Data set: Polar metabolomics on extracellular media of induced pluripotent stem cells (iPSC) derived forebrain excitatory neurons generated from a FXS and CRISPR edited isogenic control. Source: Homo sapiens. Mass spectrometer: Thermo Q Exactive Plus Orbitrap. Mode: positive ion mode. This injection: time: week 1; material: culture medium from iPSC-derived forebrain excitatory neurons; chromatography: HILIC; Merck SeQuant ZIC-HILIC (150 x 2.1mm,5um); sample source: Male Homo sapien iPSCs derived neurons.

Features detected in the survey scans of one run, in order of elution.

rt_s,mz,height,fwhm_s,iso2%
343,515.161,4.1e5,11,-
345,477.233,4.4e5,21,-
346,312.195,2.8e5,20,-
346,103.055,2.7e5,13,-
346,174.149,2.3e5,18,-
348,538.283,2.2e5,13,-
349,607.239,2.7e5,10,-
350,70.074,3.4e5,7,-
350,132.150,3.0e5,21,-
352,158.118,2.8e5,14,-
353,739.282,4.6e5,34,-
353,132.118,4.2e5,11,-
353,678.792,2.4e5,13,-
353,137.046,2.3e5,4,-
355,102.092,1.4e5,50,-
356,535.120,4.8e5,33,-
356,976.385,2.8e5,7,-
356,409.211,2.5e5,7,-
356,117.057,2.1e5,9,-
356,134.031,1.6e5,9,-
356,202.108,1.3e5,32,-
356,81.920,9.8e4,6,-
358,87.027,4.9e5,13,-
358,188.081,4.0e5,13,-
358,205.087,3.5e5,13,-
358,151.058,3.5e5,10,-
358,189.067,2.1e5,14,-
359,262.128,3.8e5,20,-
359,753.250,3.4e5,9,-
359,710.273,3.0e5,11,-
359,206.094,2.6e5,16,-
359,109.064,2.2e5,9,-
359,142.065,1.5e5,9,-
359,139.123,1.2e5,45,-
359,85.029,9.9e4,10,-
360,155.118,3.1e5,50,-
360,97.076,3.1e5,11,-
360,159.076,3.0e5,14,-
360,278.065,2.2e5,17,-
360,213.123,1.3e5,52,-
